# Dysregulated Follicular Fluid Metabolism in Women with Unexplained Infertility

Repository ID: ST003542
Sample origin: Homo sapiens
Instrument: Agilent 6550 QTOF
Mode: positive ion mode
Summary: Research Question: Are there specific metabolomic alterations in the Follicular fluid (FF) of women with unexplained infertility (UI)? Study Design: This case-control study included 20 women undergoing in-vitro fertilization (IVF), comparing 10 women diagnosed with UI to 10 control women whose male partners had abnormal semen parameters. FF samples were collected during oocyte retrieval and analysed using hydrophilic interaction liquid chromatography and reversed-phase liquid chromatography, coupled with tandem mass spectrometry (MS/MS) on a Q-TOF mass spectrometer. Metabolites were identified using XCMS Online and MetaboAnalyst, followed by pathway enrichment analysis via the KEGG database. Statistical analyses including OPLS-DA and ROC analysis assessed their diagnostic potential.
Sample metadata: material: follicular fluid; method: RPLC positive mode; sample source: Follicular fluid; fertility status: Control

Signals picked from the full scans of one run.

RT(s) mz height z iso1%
418 305.1703 5.3e4 1 20
418 569.3070 5.0e4 - -
418 327.1522 4.3e4 1 23
418 648.3720 4.1e4 1 32
418 311.1977 3.4e4 - -
418 329.2080 2.7e4 1 23
418 272.2542 2.2e4 1 24
418 713.4125 1.8e4 1 41
418 653.3268 1.8e4 - -
418 592.3817 1.7e4 1 27
421 313.2119 6.8e4 - -
421 157.0984 1.9e4 1 15
421 423.1930 1.9e4 1 23
421 314.2264 1.7e4 - -
421 254.2440 1.6e4 1 20
425 414.2950 5.0e4 - -
425 571.3149 2.4e4 1 32
428 317.2424 1.1e6 1 19
428 318.2956 6.0e4 1 16
428 128.0598 4.1e4 - -
428 299.2321 3.8e4 1 24
428 409.1577 2.4e4 1 24
428 141.0676 2.0e4 - -
428 256.2595 2.0e4 1 16
431 608.3778 1.0e5 - -
431 368.2743 7.0e4 1 23
431 369.1784 3.8e4 1 23
431 692.3977 3.7e4 1 30
431 356.2742 2.9e4 1 21
431 613.3326 2.8e4 - -
431 255.2072 2.3e4 - -
431 273.2171 2.1e4 1 24
435 315.2298 1.1e7 1 31
435 297.2173 1.8e5 1 21
435 344.2748 6.7e4 1 20
435 109.0633 4.7e4 - -
435 414.2337 4.7e4 - -
435 629.4481 3.9e4 1 49
435 279.2075 3.2e4 1 23
435 258.2752 2.5e4 1 16
435 457.2223 2.4e4 1 36
435 337.2100 2.4e4 1 26
437 268.2596 3.2e4 1 20
437 145.0990 1.8e4 - -
441 301.1375 4.1e5 1 15
441 149.0211 2.4e5 1 9
441 121.0264 2.6e4 1 8
441 119.0474 2.3e4 1 11
441 473.3164 2.1e4 1 35
444 279.1554 1.7e5 1 18
444 324.2127 1.4e5 1 18
444 428.3102 8.6e4 1 31
444 205.0830 6.3e4 1 15
444 652.4034 5.0e4 1 28
444 736.4233 2.5e4 1 33
447 609.2744 1.6e6 1 33
447 667.2303 1.6e4 1 33
451 313.2252 3.4e4 - -
451 358.2896 2.8e4 1 21
454 302.3016 3.6e5 1 19
454 512.3278 2.4e4 - -
457 696.4289 2.6e4 1 27
457 303.2271 2.6e4 1 26
460 462.2940 1.2e5 1 30
460 370.2901 1.1e5 1 22
460 506.2890 2.2e4 1 29
460 148.1101 2.0e4 - -
463 534.3197 6.0e4 1 28
463 478.3824 3.2e4 1 33
463 471.3015 2.8e4 - -
463 511.2444 1.8e4 1 27
468 312.1553 1.4e5 1 19
468 415.3147 8.4e4 1 27
468 444.2456 3.1e4 1 23
468 399.1875 2.0e4 - -
471 455.3074 9.9e4 1 26
471 150.1256 9.1e4 1 11
471 335.2744 2.9e4 1 21
471 357.2571 2.5e4 - -
471 380.3313 1.8e4 1 22
474 412.2802 8.8e4 - -
478 447.3043 3.5e4 1 29
478 296.2538 1.7e4 - -
480 401.2806 2.4e4 1 23
480 427.2040 2.0e4 1 36
480 447.2003 1.9e4 - -
484 450.2797 6.6e4 1 28
484 255.0799 5.0e4 1 17
484 546.3206 4.6e4 1 29
484 431.3096 4.3e4 - -
484 445.2942 3.1e4 1 33
484 396.3156 2.9e4 - -
484 379.2981 2.2e4 1 27
484 405.2213 1.8e4 1 29
488 279.2267 2.6e4 1 19
488 620.3579 2.2e4 1 34
490 468.3033 4.9e5 1 22
490 372.3057 5.9e4 1 23
490 490.2837 5.2e4 1 25
490 395.2892 1.9e4 - -
494 440.3506 4.1e4 1 28
494 552.3096 2.7e4 1 31
497 271.2017 5.4e4 1 22
497 387.1806 2.4e4 - -
497 562.3480 1.9e4 1 34
500 399.3210 8.6e4 1 26
500 484.3777 5.2e4 1 27
500 538.3306 4.6e4 1 33
500 439.3120 3.0e4 - -
500 429.2962 2.9e4 1 29
500 536.3157 1.9e4 1 39
500 253.1914 1.8e4 1 21
500 632.3556 1.8e4 1 45
503 398.3205 8.5e4 - -
503 516.2991 6.7e4 1 27
503 634.3716 5.5e4 1 36
503 397.3054 4.9e4 - -
503 437.2965 3.5e4 1 33
503 512.3276 3.3e4 1 29
503 606.3477 2.8e4 1 32
503 411.2835 1.8e4 - -
506 494.3188 7.8e5 1 26
506 478.2876 1.7e5 1 22
506 413.2991 8.5e4 - -
506 528.4035 4.5e4 1 27
506 504.2987 2.7e4 1 33
506 337.2685 2.2e4 1 23
506 500.2690 2.2e4 1 34
506 550.2690 1.7e4 1 48
509 482.3186 3.5e5 1 22
509 330.3323 2.2e5 1 18
509 502.2878 7.6e4 1 29
509 550.3302 3.8e4 - -
509 443.2743 3.0e4 1 36
509 646.3712 1.7e4 1 38
509 558.2882 1.7e4 1 29
513 542.3159 4.2e5 1 27
513 566.3146 5.5e4 1 29
513 279.6433 2.8e4 2 31
513 572.4288 2.5e4 1 32
513 526.2882 2.2e4 - -
516 520.3352 9.0e6 1 31
516 544.3337 1.7e6 1 28
516 502.3212 7.4e4 1 25
516 424.3372 6.8e4 1 28
516 539.3073 2.0e4 2 55
519 989.6439 3.3e4 1 55
519 454.2872 3.2e4 - -
519 527.3065 2.4e4 2 50
519 508.3321 2.2e4 1 31
523 568.3329 1.8e5 1 28
523 184.0707 1.5e5 1 5
523 256.2596 2.3e4 1 19
523 977.6442 2.1e4 1 56
535 400.3361 6.0e4 - -
538 991.6630 3.2e6 1 52
538 480.3016 1.9e4 1 26
542 515.3068 3.0e4 2 60
547 496.3370 1.1e7 1 40
547 478.3233 2.0e5 1 24
547 634.4435 1.8e4 1 38
549 282.2748 2.7e4 - -
549 678.4694 2.0e4 1 40
553 518.3164 7.2e5 1 25
553 426.3518 9.0e4 1 25
553 104.1055 6.1e4 1 5
553 977.6793 4.0e4 1 51
553 459.2419 2.9e4 - -
553 975.6640 2.4e4 1 50
553 534.2873 2.2e4 1 31
557 522.3498 5.1e6 1 26
557 570.3477 1.0e5 1 30
557 504.3373 6.1e4 1 31
557 722.4951 2.3e4 1 34
557 353.2610 2.1e4 1 20
557 240.2649 1.9e4 1 20
557 528.3156 1.8e4 2 48
557 313.2688 1.6e4 1 22
560 480.3390 2.4e5 1 24
563 510.3508 5.6e5 1 25
563 482.3550 4.7e5 1 24
563 572.3632 8.4e4 1 33
563 358.3626 7.7e4 1 22
563 399.3198 4.8e4 - -
563 530.3456 2.6e4 1 35
563 766.5206 2.0e4 1 41
566 315.2284 7.3e5 1 22
566 508.3703 3.5e5 1 26
566 548.3630 1.9e5 1 27
566 482.3182 8.4e4 1 24
566 532.3310 3.2e4 1 33
566 317.2403 3.1e4 1 18
566 413.2992 1.9e4 1 36
566 415.3145 1.8e4 1 29
569 440.4039 1.2e5 1 28
569 397.3049 9.7e4 1 29
569 284.2903 4.6e4 1 20
569 536.3629 2.2e4 1 34
573 428.3670 3.0e4 - -
576 310.3058 4.6e4 - -
